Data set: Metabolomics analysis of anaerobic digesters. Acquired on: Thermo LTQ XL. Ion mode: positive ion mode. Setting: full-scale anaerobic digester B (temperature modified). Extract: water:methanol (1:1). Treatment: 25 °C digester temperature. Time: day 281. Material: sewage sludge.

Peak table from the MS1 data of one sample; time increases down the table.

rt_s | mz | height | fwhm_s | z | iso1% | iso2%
678 | 286.107 | 1.3e4 | 7 | - | - | -
679 | 325.050 | 2.9e4 | 5 | - | - | -
680 | 162.950 | 5.3e4 | 46 | - | - | -
680 | 451.647 | 2.0e4 | 19 | - | - | -
680 | 523.301 | 1.4e4 | 9 | - | - | -
680 | 170.128 | 1.4e4 | 6 | - | - | -
681 | 287.116 | 1.2e5 | 12 | - | - | -
681 | 82.945 | 4.1e4 | 16 | - | - | -
681 | 254.983 | 1.1e4 | 7 | - | - | -
682 | 326.065 | 3.8e4 | 14 | - | - | -
682 | 186.958 | 1.5e4 | 15 | - | - | -
682 | 308.933 | 1.5e4 | 9 | - | - | -
683 | 123.091 | 2.8e4 | 14 | - | - | -
683 | 413.083 | 2.3e4 | 26 | - | - | -
683 | 107.967 | 1.3e4 | 9 | - | - | -
684 | 366.975 | 1.3e5 | 71 | - | - | -
684 | 285.975 | 3.5e4 | 19 | - | - | -
684 | 530.981 | 2.9e4 | 33 | - | - | -
684 | 378.646 | 9.1e3 | 7 | - | - | -
684 | 494.083 | 1.2e5 | 65 | - | - | -
684 | 81.988 | 3.6e4 | 13 | - | - | -
684 | 158.996 | 1.6e4 | 7 | - | - | -
684 | 368.974 | 1.1e4 | 6 | - | - | -
685 | 308.105 | 1.8e4 | 10 | - | - | -
686 | 391.103 | 3.1e4 | 27 | - | - | -
686 | 96.921 | 3.0e4 | 16 | - | - | -
686 | 463.625 | 2.4e4 | 18 | - | - | -
686 | 187.008 | 1.2e4 | 11 | - | - | -
687 | 412.081 | 2.0e5 | 66 | - | - | -
687 | 448.978 | 5.5e4 | 46 | - | - | -
687 | 453.083 | 1.6e4 | 19 | - | - | -
688 | 242.962 | 2.4e4 | 26 | - | - | -
689 | 286.970 | 3.6e4 | 18 | - | - | -
690 | 165.113 | 4.0e4 | 17 | - | - | -
690 | 451.151 | 2.7e4 | 9 | - | - | -
690 | 82.945 | 2.5e4 | 20 | - | - | -
690 | 170.128 | 1.5e4 | 6 | - | - | -
690 | 105.002 | 1.2e4 | 16 | - | - | -
691 | 268.097 | 4.2e4 | 3 | - | - | -
691 | 203.972 | 3.4e4 | 18 | - | - | -
